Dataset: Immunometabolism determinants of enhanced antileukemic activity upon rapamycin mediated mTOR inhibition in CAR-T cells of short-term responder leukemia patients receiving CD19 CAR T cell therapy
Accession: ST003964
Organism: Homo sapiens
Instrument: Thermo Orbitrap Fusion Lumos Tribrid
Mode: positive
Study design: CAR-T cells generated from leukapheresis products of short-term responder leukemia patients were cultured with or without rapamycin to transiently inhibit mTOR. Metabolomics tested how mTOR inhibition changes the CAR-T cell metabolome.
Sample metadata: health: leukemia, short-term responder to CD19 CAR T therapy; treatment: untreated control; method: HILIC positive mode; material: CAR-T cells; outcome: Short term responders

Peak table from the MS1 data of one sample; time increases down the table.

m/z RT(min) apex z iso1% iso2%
492.4773 1.08 5.4e5 - - -
97.0648 1.08 5.3e5 - - -
349.1351 1.08 5.2e5 - - -
422.3843 1.08 4.6e5 - - -
418.3607 1.08 4.5e5 - - -
193.1587 1.08 4.4e5 - - -
536.5036 1.08 4.4e5 - - -
264.2686 1.08 3.6e5 - - -
147.1168 1.08 3.5e5 - - -
671.4141 1.08 3.5e5 - - -
128.1070 1.08 3.3e5 - - -
350.3264 1.08 3.3e5 - - -
722.4471 1.08 3.2e5 - - -
156.1383 1.08 3.1e5 - - -
319.2844 1.08 2.7e5 - - -
125.0961 1.08 2.7e5 - - -
405.1597 1.08 2.5e5 - - -
93.0699 1.08 2.5e5 - - -
195.1380 1.08 2.4e5 - - -
169.0858 1.08 2.4e5 - - -
170.1540 1.08 2.0e5 - - -
377.3257 1.08 2.0e5 - - -
223.1694 1.08 1.9e5 - - -
249.1850 1.08 1.9e5 - - -
203.1066 1.08 1.9e5 - - -
556.4404 1.08 1.6e5 - - -
671.3583 1.09 1.3e6 1 34 -
337.2012 1.09 1.1e6 - - -
81.0698 1.09 1.1e6 - - -
158.1539 1.09 5.7e5 - - -
484.3480 1.09 5.1e5 - - -
369.3365 1.09 5.0e5 - - -
394.3525 1.09 4.8e5 - - -
408.3683 1.09 4.2e5 - - -
189.1123 1.09 3.7e5 - - -
336.3108 1.09 3.4e5 - - -
171.1016 1.09 3.2e5 - - -
542.3894 1.09 3.2e5 - - -
153.0911 1.09 2.7e5 - - -
87.0440 1.09 2.7e5 - - -
356.2791 1.09 2.5e5 - - -
507.2711 1.09 2.3e5 - - -
227.2006 1.09 2.2e5 - - -
139.0754 1.09 1.4e5 - - -
285.2790 1.10 1.0e6 - - -
109.1012 1.10 9.7e5 - - -
249.2578 1.10 9.1e5 - - -
123.9643 1.10 8.3e5 - - -
509.2799 1.10 7.1e5 1 39 -
426.3063 1.10 6.2e5 - - -
80.0494 1.10 5.6e5 - - -
387.3469 1.10 5.5e5 - - -
123.1168 1.10 5.3e5 - - -
380.3370 1.10 5.3e5 - - -
297.2538 1.10 5.1e5 - - -
397.3319 1.10 4.9e5 - - -
466.4101 1.10 4.6e5 - - -
400.3058 1.10 4.0e5 - - -
192.1382 1.10 4.0e5 - - -
97.1012 1.10 3.9e5 - - -
308.2798 1.10 3.5e5 - - -
371.3152 1.10 3.4e5 - - -
363.3101 1.10 3.3e5 - - -
137.1325 1.10 3.0e5 - - -
113.0597 1.10 1.7e5 - - -
422.3114 1.11 1.1e6 - - -
256.2636 1.11 1.0e6 - - -
348.3109 1.11 8.8e5 - - -
438.3789 1.11 8.0e5 1 35 -
452.3944 1.11 7.3e5 1 44 -
411.3471 1.11 6.2e5 - - -
159.0804 1.11 5.3e5 - - -
291.2534 1.11 4.7e5 - - -
229.1435 1.11 4.6e5 - - -
335.2946 1.11 4.3e5 - - -
368.2643 1.11 4.1e5 - - -
368.3157 1.11 3.5e5 - - -
471.3679 1.11 2.9e5 - - -
413.3263 1.11 2.2e5 - - -
571.2215 1.11 2.1e5 - - -
424.3636 1.12 8.3e5 1 29 -
506.4046 1.12 6.9e5 - - -
352.3064 1.12 6.5e5 - - -
335.2793 1.12 5.4e5 - - -
385.1775 1.12 5.2e5 - - -
162.0087 1.12 3.8e5 - - -
326.3051 1.12 3.3e5 - - -
556.4053 1.12 3.0e5 - - -
402.2040 1.12 2.2e5 - - -
181.1224 1.12 1.6e5 - - -
611.1570 1.13 5.9e5 - - -
444.3321 1.13 5.0e5 - - -
319.2997 1.13 4.5e5 - - -
401.3264 1.13 4.0e5 - - -
510.4361 1.13 3.9e5 - - -
101.0597 1.13 3.7e5 - - -
79.0416 1.13 3.5e5 - - -
468.3313 1.13 3.3e5 - - -
235.2421 1.13 2.2e5 - - -
281.2476 1.14 1.3e6 1 21 -
496.4207 1.14 9.7e5 - - -
482.4051 1.14 9.2e5 1 31 -
263.2371 1.14 6.7e5 - - -
500.2435 1.14 6.2e5 - - -
440.3218 1.14 5.4e5 - - -
523.2220 1.14 5.2e5 - - -
498.3636 1.14 4.7e5 - - -
376.3053 1.14 3.2e5 - - -
242.2114 1.14 3.1e5 - - -
481.2488 1.14 2.7e5 - - -
298.2740 1.14 2.6e5 - - -
245.2264 1.14 2.5e5 - - -
167.1066 1.14 2.0e5 - - -
396.3319 1.15 1.2e6 - - -
353.2684 1.15 7.9e5 - - -
343.1881 1.15 7.4e5 - - -
341.2684 1.15 6.0e5 - - -
156.1131 1.15 5.2e5 - - -
225.1962 1.15 5.1e5 - - -
488.3583 1.15 5.0e5 - - -
371.2790 1.15 4.6e5 - - -
454.4254 1.15 4.0e5 - - -
270.2429 1.15 3.7e5 - - -
132.0808 1.15 3.5e5 - - -
379.3056 1.15 3.3e5 - - -
256.2272 1.15 2.9e5 - - -
382.2798 1.15 2.6e5 - - -
165.9829 1.15 2.0e5 - - -
196.1445 1.15 1.6e5 - - -
397.2009 1.16 1.3e6 1 38 -
362.2902 1.16 1.1e6 - - -
526.4311 1.16 9.4e5 - - -
550.2658 1.16 6.4e5 - - -
416.2021 1.16 6.2e5 - - -
453.1674 1.16 5.8e5 - - -
370.3315 1.16 5.2e5 - - -
616.4632 1.16 4.5e5 - - -
367.2458 1.16 3.8e5 - - -
106.0651 1.16 3.8e5 - - -
103.8022 1.16 3.3e5 - - -
115.0754 1.16 3.2e5 - - -
274.2741 1.16 3.2e5 - - -
283.1752 1.16 2.7e5 - - -
227.1280 1.16 2.5e5 - - -
350.3055 1.16 2.4e5 - - -
99.0441 1.16 2.4e5 - - -
258.2062 1.16 2.4e5 - - -
253.2163 1.16 2.2e5 - - -
165.0910 1.16 2.0e5 - - -
136.1120 1.16 1.8e5 - - -
89.0597 1.16 1.5e5 - - -
103.0753 1.16 1.1e6 - - -
133.0648 1.16 1.0e6 - - -
440.3583 1.16 9.3e5 - - -
558.4206 1.16 9.2e5 - - -
123.0804 1.16 8.8e5 - - -
540.4468 1.16 8.7e5 - - -
369.2635 1.16 8.4e5 - - -
117.0699 1.16 4.7e5 - - -
245.1366 1.16 4.6e5 - - -
104.0620 1.16 4.2e5 - - -
115.0542 1.16 3.1e5 - - -
137.0961 1.16 2.6e5 - - -
103.8041 1.16 2.6e5 - - -
191.1543 1.16 2.4e5 - - -
448.2336 1.16 2.1e5 - - -
85.0284 1.16 1.8e5 - - -
74.0600 1.16 1.7e5 - - -
220.1698 1.16 1.6e5 - - -
267.1228 1.17 1.3e6 - - -
570.4573 1.17 1.0e6 - - -
584.4729 1.17 9.3e5 - - -
121.0648 1.17 8.6e5 - - -
375.3104 1.17 7.7e5 - - -
229.1994 1.17 6.2e5 - - -
138.0913 1.17 5.3e5 - - -
310.2015 1.17 3.8e5 - - -
207.1241 1.17 3.8e5 - - -
241.1911 1.17 3.2e5 - - -
313.2374 1.17 2.7e5 - - -
181.0334 1.17 2.1e5 - - -
83.0491 1.17 2.1e5 - - -
109.0648 1.17 1.8e5 - - -
290.1600 1.17 1.7e5 - - -
103.1310 1.18 1.2e6 - - -
385.2739 1.18 1.1e6 - - -
614.4833 1.18 9.6e5 - - -
484.3842 1.18 8.6e5 - - -
214.1801 1.18 5.9e5 - - -
294.2064 1.18 5.7e5 - - -
279.0934 1.18 5.3e5 - - -
198.1489 1.18 3.8e5 - - -
413.2537 1.19 1.3e6 - - -
384.2956 1.19 1.1e6 - - -
446.3839 1.19 1.1e6 - - -
600.4684 1.19 1.0e6 - - -
644.4948 1.19 9.5e5 - - -
431.2066 1.19 8.8e5 - - -
251.1854 1.19 8.4e5 - - -
363.2896 1.19 6.2e5 - - -
658.5091 1.19 5.7e5 - - -
830.5688 1.20 1.1e6 - - -
858.5996 1.20 7.8e5 - - -
790.5763 1.20 7.3e5 - - -
822.5979 1.20 6.9e5 - - -
605.5500 1.20 6.9e5 - - -
361.2738 1.20 5.9e5 - - -
171.1492 1.20 5.9e5 - - -
860.6147 1.20 5.3e5 - - -
89.8427 1.20 5.2e5 - - -
87.4015 1.20 5.2e5 - - -
522.5974 1.20 4.6e5 - - -
796.5830 1.21 1.3e6 1 53 -
774.5430 1.21 1.0e6 1 43 -
780.5892 1.21 9.4e5 - - -
84.5108 1.21 8.5e5 - - -
87.3999 1.21 7.8e5 - - -
798.5979 1.21 6.9e5 1 72 -
86.9521 1.21 5.2e5 - - -
754.5368 1.21 5.1e5 - - -
738.5426 1.21 5.1e5 - - -
90.0666 1.21 4.9e5 - - -
824.6127 1.21 4.6e5 - - -
688.5229 1.21 4.2e5 - - -
743.5779 1.21 4.0e5 - - -
756.5529 1.22 1.2e6 1 75 -
326.3783 1.22 1.2e6 - - -
209.1383 1.22 9.5e5 - - -
84.6207 1.22 8.2e5 - - -
627.5347 1.22 7.8e5 - - -
722.5117 1.22 7.7e5 - - -
730.5744 1.22 7.1e5 - - -
790.5378 1.22 6.6e5 - - -
603.5346 1.22 6.3e5 - - -
98.9841 1.22 6.3e5 - - -
108.0807 1.22 6.3e5 - - -
764.5580 1.22 4.6e5 - - -
95.0603 1.22 4.6e5 - - -
124.9998 1.22 3.7e5 - - -
84.2854 1.22 3.7e5 - - -
87.6240 1.22 3.1e5 - - -
609.5242 1.22 3.0e5 - - -
702.5425 1.23 1.3e6 - - -
664.5279 1.23 1.1e6 - - -
368.4249 1.23 1.0e6 - - -
730.5377 1.23 1.0e6 1 50 -
742.5369 1.23 9.0e5 - - -
728.5573 1.23 8.5e5 - - -
704.5224 1.23 8.0e5 - - -
704.5576 1.23 7.6e5 - - -
583.5082 1.23 6.7e5 - - -
364.2611 1.23 5.8e5 - - -
714.5403 1.23 4.6e5 - - -
81.3960 1.23 3.8e5 - - -
81.3947 1.23 3.6e5 - - -
844.6534 1.23 3.6e5 - - -
740.5224 1.24 1.3e6 1 31 -
360.3626 1.24 9.7e5 - - -
92.0369 1.24 5.5e5 - - -
700.5269 1.24 4.5e5 - - -
81.0447 1.25 9.6e5 - - -
818.6384 1.25 7.9e5 1 40 -
678.5069 1.25 5.4e5 - - -
717.5263 1.25 3.6e5 - - -
665.5315 1.26 3.6e5 - - -
445.2880 1.26 2.8e5 - - -
340.3936 1.26 2.1e5 - - -
270.3157 1.27 1.2e6 1 24 -
312.3628 1.27 7.5e5 - - -
637.3055 1.27 6.1e5 - - -
242.2844 1.27 6.0e5 - - -
277.1911 1.27 5.6e5 - - -
272.2585 1.27 2.8e5 - - -
369.4284 1.27 2.8e5 - - -
652.4113 1.27 2.5e5 - - -
299.1619 1.27 2.5e5 - - -
97.0760 1.28 7.6e5 - - -
400.3786 1.28 7.3e5 - - -
372.3473 1.28 6.5e5 1 28 -
356.3524 1.28 5.6e5 - - -
473.2647 1.28 5.5e5 - - -
118.1226 1.28 3.7e5 - - -
124.0757 1.28 2.9e5 - - -
239.0793 1.28 2.8e5 - - -
279.2069 1.28 2.0e5 - - -
164.0069 1.28 1.7e5 - - -
103.0753 1.28 1.2e5 - - -
290.2693 1.29 9.5e5 - - -
258.2793 1.29 4.8e5 - - -
695.3582 1.29 2.7e5 - - -
213.1133 1.29 2.6e5 - - -
179.1179 1.29 2.4e5 - - -
142.1590 1.29 1.4e5 - - -
412.3211 1.30 9.3e5 1 38 -
785.6527 1.30 6.0e5 1 41 -
284.3313 1.30 6.0e5 - - -
179.0353 1.30 5.1e5 - - -
162.0087 1.30 3.9e5 - - -
787.6669 1.30 3.9e5 - - -
520.3326 1.30 3.8e5 - - -
200.2373 1.30 3.4e5 - - -
272.1857 1.30 3.1e5 - - -
86.0964 1.30 2.8e5 - - -
799.6687 1.30 2.6e5 - - -
181.0334 1.30 2.0e5 - - -
224.1759 1.30 2.0e5 - - -
733.6189 1.30 1.8e5 - - -
262.2379 1.30 1.7e5 - - -
195.1856 1.30 1.6e5 - - -
210.1601 1.30 1.5e5 - - -
319.1668 1.30 1.5e5 - - -
115.1230 1.30 1.4e5 - - -
451.1646 1.30 1.1e5 - - -
131.1178 1.30 1.1e5 - - -
811.6684 1.31 9.5e5 1 53 -
274.2742 1.31 7.1e5 1 24 -
138.0913 1.31 6.6e5 - - -
115.0947 1.31 5.6e5 - - -
126.1106 1.31 5.2e5 - - -
230.2480 1.31 4.6e5 - - -
196.1445 1.31 3.7e5 - - -
157.1699 1.31 3.7e5 - - -
125.0709 1.31 3.4e5 - - -
106.0862 1.31 3.3e5 - - -
197.1284 1.31 2.4e5 - - -
243.0195 1.31 2.1e5 - - -
153.1385 1.31 2.0e5 - - -
402.3577 1.31 2.0e5 - - -
119.0855 1.31 1.9e5 - - -
302.3055 1.31 1.6e5 - - -
87.0440 1.31 1.3e5 - - -
184.1083 1.31 1.1e5 - - -
198.0526 1.32 7.5e5 - - -
254.2479 1.32 3.7e5 - - -
358.2437 1.32 1.6e5 - - -
225.1348 1.32 1.3e5 - - -
148.0968 1.33 6.3e5 - - -
152.0473 1.33 1.9e5 - - -
759.6366 1.33 1.9e5 - - -
182.9983 1.33 1.6e5 - - -
383.1746 1.33 1.4e5 - - -
228.2689 1.33 1.2e5 - - -
227.1835 1.33 1.1e5 - - -
731.6058 1.34 7.5e5 1 46 -
316.3211 1.34 6.9e5 - - -
476.3063 1.34 5.1e5 1 25 -
432.2804 1.34 5.0e5 - - -
717.5901 1.34 4.6e5 - - -
729.5905 1.34 4.4e5 - - -
677.5587 1.34 3.9e5 1 46 -
266.9252 1.34 3.6e5 - - -
160.0757 1.34 1.5e5 - - -
78.2863 1.34 1.3e5 - - -
371.2275 1.34 1.2e5 - - -
212.1492 1.34 1.1e5 - - -
701.5593 1.35 9.3e5 1 38 -
214.2530 1.35 3.9e5 - - -
78.1747 1.35 3.8e5 - - -
358.3681 1.35 2.2e5 - - -
78.1762 1.35 2.1e5 - - -
137.0709 1.35 1.4e5 - - -
504.0404 1.35 1.3e5 - - -
123.0917 1.35 1.2e5 - - -
177.1122 1.35 1.2e5 - - -
388.2542 1.36 5.3e5 - - -
219.1129 1.36 4.2e5 - - -
689.5589 1.36 2.9e5 - - -
316.2120 1.36 1.6e5 - - -
339.1843 1.36 1.4e5 - - -
231.1241 1.36 1.4e5 - - -
431.3926 1.36 1.2e5 - - -
610.1839 1.36 1.2e5 - - -
111.0916 1.36 3.1e5 - - -
146.1175 1.36 2.1e5 - - -
317.3247 1.36 1.3e5 - - -
240.2325 1.36 1.2e5 - - -
229.1994 1.36 1.1e5 - - -
202.0863 1.37 2.5e5 - - -
675.5435 1.37 2.1e5 - - -
142.1226 1.37 1.8e5 - - -
256.2636 1.37 1.5e5 - - -
137.0590 1.37 1.4e5 - - -
123.9643 1.38 7.0e5 - - -
190.1438 1.38 3.0e5 - - -
156.1382 1.38 2.4e5 - - -
196.0969 1.38 1.4e5 - - -
172.1695 1.38 1.1e5 - - -
172.1332 1.39 4.1e5 - - -
99.0553 1.39 2.9e5 - - -
438.3790 1.39 2.4e5 - - -
128.1069 1.39 2.2e5 - - -
220.1697 1.39 2.1e5 - - -
288.2899 1.40 9.9e5 1 23 -
454.4255 1.40 3.9e5 1 33 -
74.0600 1.41 6.0e5 - - -
228.1960 1.41 5.1e5 - - -
223.0638 1.41 3.1e5 - - -
101.0597 1.41 1.5e5 - - -
426.3945 1.41 1.4e5 - - -
334.1862 1.42 1.3e5 - - -
